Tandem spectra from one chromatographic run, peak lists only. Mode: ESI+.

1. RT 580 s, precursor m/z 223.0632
mass_to_charge <- c(223.0631, 200.9718, 132.9587, 91.0574, 81.0002, 79.0209, 67.9350, 62.9899, 61.0107, 51.9403)
relInt <- c(1.00, 0.16, 0.14, 0.65, 0.12, 0.40, 0.37, 0.49, 0.31, 0.43)

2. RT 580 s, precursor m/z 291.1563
mass_to_charge <- c(291.1566, 167.9987, 91.9230, 88.8857, 86.0963, 59.9895, 56.9651, 53.9393)
relInt <- c(1.00, 0.01, 0.02, 0.01, 0.02, 0.01, 0.11, 0.01)

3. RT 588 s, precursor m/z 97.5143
mass_to_charge <- c(94.8850, 90.9476, 74.9752, 72.9372, 56.9651, 55.9347)
relInt <- c(0.02, 0.03, 0.02, 0.14, 1.00, 0.26)

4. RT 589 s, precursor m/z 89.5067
mass_to_charge <- c(81.9477, 72.9372, 56.9651, 55.9347)
relInt <- c(0.05, 0.81, 1.00, 0.96)

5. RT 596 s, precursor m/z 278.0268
mass_to_charge <- c(273.0222, 255.0105, 251.0077, 250.0054, 236.0712, 232.9989, 231.9953, 91.9240, 73.9913, 56.9651)
relInt <- c(0.04, 0.10, 0.03, 0.44, 0.13, 0.02, 0.37, 0.03, 0.04, 1.00)

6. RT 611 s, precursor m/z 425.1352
mass_to_charge <- c(425.1366, 369.2967, 243.0367, 86.0961, 71.0729, 56.9651)
relInt <- c(1.00, 0.04, 0.03, 0.04, 0.05, 0.14)

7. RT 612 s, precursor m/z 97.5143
mass_to_charge <- c(90.9477, 72.9372, 56.9651, 55.9347)
relInt <- c(0.03, 0.11, 1.00, 0.16)

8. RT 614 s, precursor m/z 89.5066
mass_to_charge <- c(72.9372, 57.9351, 56.9651, 55.9347)
relInt <- c(0.66, 0.17, 0.95, 1.00)

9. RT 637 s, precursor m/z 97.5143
mass_to_charge <- c(90.9476, 72.9372, 56.9651, 55.9347)
relInt <- c(0.04, 0.15, 1.00, 0.18)

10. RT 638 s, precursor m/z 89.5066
mass_to_charge <- c(72.9372, 57.9351, 56.9650, 55.9347)
relInt <- c(0.68, 0.09, 1.00, 0.93)

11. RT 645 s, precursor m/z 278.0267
mass_to_charge <- c(273.0206, 258.8246, 255.0116, 250.0054, 236.0711, 231.9954, 114.0621, 73.9914, 56.9651)
relInt <- c(0.04, 0.02, 0.09, 0.46, 0.09, 0.42, 0.02, 0.04, 1.00)

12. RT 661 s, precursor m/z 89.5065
mass_to_charge <- c(84.0411, 72.9372, 57.9351, 56.9651, 55.9347)
relInt <- c(0.06, 0.79, 0.12, 1.00, 0.92)

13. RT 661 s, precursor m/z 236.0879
mass_to_charge <- c(231.9950, 213.9222, 196.1702, 135.0802, 125.9527, 107.0855, 74.9754, 73.9915, 56.9651, 55.9348)
relInt <- c(0.20, 0.04, 0.07, 0.04, 0.04, 0.06, 0.04, 0.07, 1.00, 0.04)

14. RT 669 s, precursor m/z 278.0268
mass_to_charge <- c(273.0225, 255.0114, 250.0056, 236.0715, 231.9951, 213.9837, 92.0014, 73.9912, 59.0606, 56.9651)
relInt <- c(0.04, 0.11, 0.49, 0.06, 0.55, 0.03, 0.03, 0.04, 0.03, 1.00)

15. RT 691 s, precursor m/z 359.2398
mass_to_charge <- c(359.2401, 318.1317, 280.7432, 238.1582, 184.0729, 101.8603, 91.0541, 81.0696, 79.0543, 57.0701)
relInt <- c(1.00, 0.07, 0.09, 0.08, 0.13, 0.06, 0.10, 0.07, 0.08, 0.12)

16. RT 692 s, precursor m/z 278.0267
mass_to_charge <- c(273.0212, 255.0114, 250.0058, 236.0715, 231.9947, 217.0156, 213.9855, 91.9247, 73.9914, 56.9651)
relInt <- c(0.03, 0.10, 0.44, 0.11, 0.43, 0.02, 0.03, 0.03, 0.03, 1.00)

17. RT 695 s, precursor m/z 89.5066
mass_to_charge <- c(81.8794, 72.9371, 57.9351, 56.9650, 55.9347, 53.9265)
relInt <- c(0.06, 0.63, 0.09, 0.90, 1.00, 0.05)

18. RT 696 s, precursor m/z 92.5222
mass_to_charge <- c(63.9278, 62.9292, 61.9281, 60.9579, 60.9307, 59.9305, 56.9651, 53.0219, 52.0185, 51.0232)
relInt <- c(0.03, 0.12, 0.13, 0.26, 0.03, 0.65, 0.17, 0.04, 1.00, 0.03)

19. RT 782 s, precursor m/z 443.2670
mass_to_charge <- c(443.2692, 359.2458, 341.2355, 323.2262, 127.9430, 71.9521, 56.9651)
relInt <- c(0.30, 0.17, 0.28, 0.07, 0.03, 0.05, 1.00)

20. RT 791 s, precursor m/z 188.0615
mass_to_charge <- c(164.9844, 106.9047, 90.9479, 73.9910, 72.9372, 59.9307, 57.0701, 56.9651, 55.9347, 53.0026)
relInt <- c(0.33, 0.10, 0.16, 0.08, 0.34, 0.08, 0.62, 1.00, 0.58, 0.08)

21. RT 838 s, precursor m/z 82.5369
mass_to_charge <- c(56.9650, 56.0498, 53.0026)
relInt <- c(1.00, 0.25, 0.03)

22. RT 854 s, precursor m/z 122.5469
mass_to_charge <- c(95.0489, 94.0651, 82.0525, 63.9479, 56.9651, 54.0342, 51.0233)
relInt <- c(0.09, 0.04, 0.20, 0.04, 1.00, 0.04, 0.05)

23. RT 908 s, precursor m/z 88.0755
mass_to_charge <- c(88.0756, 70.0652)
relInt <- c(1.00, 0.44)

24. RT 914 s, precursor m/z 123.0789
mass_to_charge <- c(91.9226, 90.0440, 83.0559, 82.0525, 56.9651, 55.9751)
relInt <- c(0.15, 0.07, 0.09, 1.00, 0.31, 0.06)

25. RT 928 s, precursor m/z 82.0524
mass_to_charge <- c(56.9653, 56.0498, 54.0342)
relInt <- c(0.02, 1.00, 0.43)

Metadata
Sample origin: Homo sapiens
Mass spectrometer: Q Exactive
Material: plasma
Clinical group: first episode psychosis
Data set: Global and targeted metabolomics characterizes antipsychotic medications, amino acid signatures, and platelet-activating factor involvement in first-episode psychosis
